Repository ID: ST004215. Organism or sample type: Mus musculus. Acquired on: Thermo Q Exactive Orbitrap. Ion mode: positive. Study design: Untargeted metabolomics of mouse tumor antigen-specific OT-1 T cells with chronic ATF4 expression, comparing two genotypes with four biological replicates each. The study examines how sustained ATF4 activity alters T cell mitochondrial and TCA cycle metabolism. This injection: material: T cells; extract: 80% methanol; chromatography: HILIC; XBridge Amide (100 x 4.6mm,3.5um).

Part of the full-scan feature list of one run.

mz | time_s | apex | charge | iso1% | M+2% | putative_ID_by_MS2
64.0159 | 771 | 2.3e7 | - | - | - |
83.0603 | 771 | 3.3e6 | - | - | - |
529.9847 | 773 | 2.7e6 | - | - | - |
122.0811 | 773 | 2.1e6 | - | - | - |
551.9676 | 773 | 1.6e6 | 1 | 11 | - |
144.9274 | 773 | 9.2e5 | - | - | - |
203.2228 | 773 | 6.4e5 | 1 | 10 | - | Spermine, C10H26N4 [M+H]+
146.1650 | 774 | 1.2e7 | 1 | 8 | - | spermidine, C7H19N3 [M+H]+
508.0025 | 778 | 3.8e6 | 1 | 11 | - |
525.0292 | 778 | 8.0e5 | 1 | 16 | 4 |
83.0603 | 779 | 3.5e6 | - | - | - |
83.0603 | 784 | 3.5e6 | - | - | - |
64.0159 | 790 | 5.2e6 | - | - | - |
86.0964 | 791 | 1.4e6 | - | - | - |
123.0552 | 791 | 1.4e6 | - | - | - | C6H6N2O [M+H]+
166.0861 | 796 | 3.4e6 | - | - | - | C9H11NO2 [M+H]+
146.0810 | 796 | 9.6e5 | - | - | - |
132.1018 | 798 | 3.0e7 | 1 | 7 | - |
90.0549 | 800 | 1.3e6 | - | - | - |
502.0018 | 802 | 3.8e6 | 1 | 10 | 4 |
506.9573 | 802 | 1.3e6 | 1 | 9 | 3 |
86.0964 | 803 | 1.6e6 | - | - | - |
118.0862 | 805 | 7.9e6 | - | - | - | C5H12NO2+
146.0810 | 805 | 1.1e6 | - | - | - |
83.0603 | 810 | 3.3e6 | - | - | - |
74.0964 | 810 | 6.6e5 | - | - | - |
64.0159 | 814 | 2.5e6 | - | - | - |
613.1575 | 817 | 2.3e6 | 1 | 25 | 9 |
171.1490 | 817 | 9.6e5 | - | - | - |
132.1018 | 826 | 2.9e7 | 1 | 6 | - |
118.0862 | 826 | 7.4e6 | - | - | - | C5H12NO2+
166.0861 | 826 | 3.6e6 | - | - | - | C9H11NO2 [M+H]+
122.0811 | 826 | 1.9e6 | - | - | - |
123.0552 | 826 | 1.3e6 | - | - | - | C6H7N2O+
90.0549 | 826 | 1.2e6 | - | - | - |
146.0811 | 826 | 1.1e6 | - | - | - |
116.0706 | 826 | 9.4e5 | - | - | - |
146.1650 | 831 | 7.2e6 | - | - | - | spermidine, C7H19N3 [M+H]+
64.0159 | 833 | 1.8e6 | - | - | - |
133.1052 | 834 | 2.0e6 | - | - | - |
150.0582 | 836 | 1.1e6 | - | - | - | Methionine, C5H11NO2S [M+H]+
166.0861 | 838 | 3.5e6 | - | - | - | C9H11NO2 [M+H]+
133.1051 | 838 | 1.9e6 | - | - | - |
83.0603 | 840 | 3.2e6 | - | - | - |
483.9912 | 840 | 2.3e6 | 1 | 9 | 3 |
123.0552 | 840 | 1.3e6 | - | - | - | C6H7N2O+
90.0549 | 840 | 1.2e6 | - | - | - |
171.1490 | 840 | 1.0e6 | - | - | - |
116.0706 | 841 | 8.5e5 | - | - | - |
146.0811 | 843 | 1.2e6 | - | - | - |
83.0604 | 852 | 3.0e6 | - | - | - |
133.1051 | 853 | 1.9e6 | - | - | - |
83.0603 | 859 | 3.1e6 | - | - | - |
90.0549 | 859 | 1.3e6 | - | - | - |
523.9974 | 860 | 1.4e6 | 1 | 11 | 3 |
166.0861 | 867 | 3.8e6 | 1 | 9 | - | C9H11NO2 [M+H]+
122.0811 | 867 | 1.9e6 | - | - | - |
123.0552 | 867 | 1.2e6 | - | - | - |
146.0811 | 867 | 1.2e6 | - | - | - |
150.0581 | 867 | 1.1e6 | - | - | - | Methionine, C5H11NO2S [M+H]+
116.0706 | 867 | 8.9e5 | - | - | - |
132.1018 | 878 | 3.3e7 | 1 | 7 | - | C6H14NO2+
86.0963 | 878 | 1.6e6 | - | - | - |
123.0552 | 879 | 1.3e6 | - | - | - | C6H6N2O [M+H]+
125.0709 | 879 | 8.5e5 | - | - | - |
83.0603 | 883 | 3.0e6 | - | - | - |
74.0964 | 883 | 7.0e5 | - | - | - |
83.0604 | 895 | 2.7e6 | - | - | - |
166.0860 | 898 | 3.7e6 | - | - | - | C9H11NO2 [M+H]+
83.0603 | 898 | 3.0e6 | - | - | - |
123.0551 | 898 | 1.2e6 | - | - | - |
81.0447 | 898 | 1.0e6 | - | - | - |
90.0549 | 900 | 1.2e6 | - | - | - |
74.0964 | 900 | 7.1e5 | - | - | - |
116.0705 | 902 | 8.5e5 | - | - | - |
83.0603 | 904 | 2.6e6 | - | - | - |
79.9896 | 905 | 6.6e5 | - | - | - |
116.0706 | 909 | 8.1e5 | - | - | - |
83.0603 | 911 | 2.8e6 | - | - | - |
81.0447 | 911 | 1.0e6 | - | - | - |
81.0447 | 926 | 9.9e5 | - | - | - |
86.0963 | 928 | 1.6e6 | - | - | - |
123.0552 | 933 | 1.2e6 | - | - | - | C6H6N2O [M+H]+
83.0603 | 940 | 2.8e6 | - | - | - |
86.0963 | 942 | 1.7e6 | - | - | - |
122.0811 | 942 | 1.7e6 | - | - | - |
134.0809 | 942 | 5.9e5 | - | - | - |
79.9896 | 944 | 6.2e5 | - | - | - |
157.1697 | 952 | 1.5e7 | 1 | 10 | - |
83.0603 | 959 | 2.7e6 | - | - | - |
74.0964 | 959 | 7.2e5 | - | - | - |
86.0963 | 975 | 1.6e6 | - | - | - |
83.0603 | 976 | 2.7e6 | - | - | - |
123.0552 | 976 | 1.1e6 | - | - | - | C6H6N2O [M+H]+
90.0549 | 978 | 1.2e6 | - | - | - |
64.0159 | 995 | 6.3e5 | - | - | - |
116.0706 | 1006 | 8.3e5 | - | - | - | C5H10NO2+
86.0963 | 1008 | 1.6e6 | 1 | 5 | - |
175.1187 | 1016 | 6.6e6 | - | - | - | Arginine, C6H14N4O2 [M+H]+
86.0963 | 1020 | 1.7e6 | - | - | - |
90.0549 | 1020 | 1.2e6 | - | - | - |
74.0964 | 1020 | 7.1e5 | - | - | - |
116.0706 | 1025 | 8.5e5 | - | - | - | C5H10NO2+
83.0603 | 1027 | 2.5e6 | - | - | - |
122.0811 | 1027 | 1.7e6 | - | - | - |
90.0549 | 1027 | 1.2e6 | - | - | - |
123.0552 | 1027 | 1.1e6 | - | - | - | C6H6N2O [M+H]+
81.0447 | 1027 | 8.9e5 | - | - | - |
147.1126 | 1028 | 8.9e5 | 1 | 7 | - |
166.0860 | 1042 | 4.0e6 | - | - | - | C9H11NO2 [M+H]+
74.0964 | 1044 | 7.1e5 | - | - | - |
83.0603 | 1053 | 2.4e6 | - | - | - |
118.0862 | 1065 | 8.5e6 | 1 | 5 | - | C5H12NO2+
83.0603 | 1068 | 2.8e6 | - | - | - |
184.0731 | 1078 | 5.5e6 | - | - | - | C5H15NO4P+
83.0603 | 1080 | 2.6e6 | - | - | - |
83.0603 | 1085 | 2.9e6 | - | - | - |
74.0964 | 1089 | 8.7e5 | - | - | - |
123.0552 | 1096 | 1.0e6 | - | - | - | C6H6N2O [M+H]+
90.0549 | 1096 | 9.6e5 | - | - | - |
134.0809 | 1096 | 6.9e5 | - | - | - |
74.0964 | 1104 | 9.6e5 | - | - | - |
81.0447 | 1104 | 9.1e5 | - | - | - |
116.0706 | 1104 | 7.1e5 | - | - | - | C5H10NO2+
123.0552 | 1113 | 9.9e5 | - | - | - |
118.0862 | 1115 | 7.7e6 | - | - | - |
90.0549 | 1115 | 9.9e5 | - | - | - |
116.0706 | 1115 | 6.8e5 | - | - | - | C5H10NO2+
83.0603 | 1117 | 3.1e6 | - | - | - |
81.0447 | 1118 | 9.6e5 | - | - | - |
122.0811 | 1122 | 1.3e6 | - | - | - |
134.0809 | 1122 | 8.2e5 | - | - | - |
74.0600 | 1136 | 7.4e5 | - | - | - |
123.0552 | 1142 | 9.3e5 | - | - | - | C6H6N2O [M+H]+
90.0549 | 1146 | 8.7e5 | - | - | - |
74.0600 | 1158 | 7.6e5 | - | - | - |
81.0447 | 1160 | 9.9e5 | - | - | - |
79.9896 | 1160 | 7.7e5 | - | - | - |
74.0964 | 1162 | 1.2e6 | - | - | - |
88.0756 | 1162 | 6.8e5 | - | - | - |
125.0709 | 1163 | 1.4e6 | - | - | - |
146.0811 | 1167 | 2.5e6 | - | - | - |
122.0811 | 1167 | 1.2e6 | - | - | - |
81.0447 | 1167 | 1.0e6 | - | - | - |
123.0552 | 1167 | 8.7e5 | - | - | - | C6H6N2O [M+H]+
90.0549 | 1167 | 7.4e5 | - | - | - |
150.0581 | 1167 | 6.8e5 | - | - | - | Methionine, C5H11NO2S [M+H]+
74.0964 | 1174 | 1.4e6 | - | - | - |
74.0600 | 1174 | 8.1e5 | - | - | - |
124.0869 | 1175 | 1.2e6 | - | - | - |
83.0603 | 1177 | 3.9e6 | - | - | - |
83.0603 | 1184 | 4.2e6 | - | - | - |
79.9896 | 1186 | 8.6e5 | - | - | - |
118.0861 | 1188 | 6.1e6 | - | - | - |
83.0603 | 1188 | 4.0e6 | - | - | - |
90.0549 | 1188 | 6.9e5 | - | - | - |
166.0860 | 1189 | 2.2e6 | - | - | - | C9H11NO2 [M+H]+
74.0964 | 1189 | 1.4e6 | - | - | - |
74.0600 | 1203 | 8.7e5 | - | - | - |
79.9896 | 1203 | 8.5e5 | - | - | - |
83.0603 | 1208 | 3.6e6 | - | - | - |
203.2227 | 1208 | 1.3e6 | 1 | 9 | - | Spermine, C10H26N4 [M+H]+
146.1649 | 1215 | 2.1e7 | 1 | 0 | - | spermidine, C7H19N3 [M+H]+
147.1682 | 1215 | 1.6e6 | - | - | - |
158.1650 | 1215 | 7.9e5 | 1 | 9 | - |
129.1385 | 1215 | 7.0e5 | 1 | 7 | - |
79.9896 | 1217 | 8.3e5 | - | - | - |
88.0756 | 1219 | 9.1e5 | 1 | 5 | - |
74.0964 | 1222 | 1.9e6 | - | - | - |
90.0913 | 1222 | 9.7e5 | - | - | - |
146.0811 | 1228 | 3.0e6 | - | - | - |
74.0963 | 1228 | 1.9e6 | - | - | - |
125.0708 | 1228 | 1.4e6 | - | - | - |
123.0551 | 1228 | 1.0e6 | - | - | - | C6H6N2O [M+H]+
83.0603 | 1229 | 1.8e6 | - | - | - |
74.0964 | 1235 | 1.8e6 | - | - | - |
60.0446 | 1235 | 1.2e6 | - | - | - |
88.0756 | 1235 | 1.0e6 | - | - | - |
84.0807 | 1235 | 6.9e5 | - | - | - |
74.0600 | 1242 | 1.0e6 | - | - | - |
171.1489 | 1245 | 1.6e6 | - | - | - | C9H19N2O+
83.0603 | 1245 | 1.5e6 | - | - | - |
60.0446 | 1245 | 1.3e6 | 1 | 3 | - |
123.0552 | 1245 | 1.1e6 | - | - | - | C6H6N2O [M+H]+
88.0756 | 1253 | 9.5e5 | - | - | - |
83.0603 | 1267 | 1.3e6 | - | - | - |
123.0552 | 1274 | 1.0e6 | - | - | - | C6H6N2O [M+H]+
88.0756 | 1274 | 9.5e5 | - | - | - |
74.0963 | 1276 | 1.9e6 | - | - | - |
83.0603 | 1290 | 1.4e6 | - | - | - |
74.0964 | 1292 | 1.8e6 | - | - | - |
60.0446 | 1292 | 1.0e6 | - | - | - |
88.0756 | 1292 | 9.2e5 | - | - | - |
74.0964 | 1299 | 1.7e6 | - | - | - |
83.0603 | 1308 | 1.4e6 | - | - | - |
74.0964 | 1314 | 1.8e6 | - | - | - |
90.0913 | 1314 | 7.8e5 | - | - | - |
83.0603 | 1323 | 1.6e6 | - | - | - |
74.0964 | 1326 | 1.8e6 | - | - | - |
123.0552 | 1332 | 8.1e5 | - | - | - |
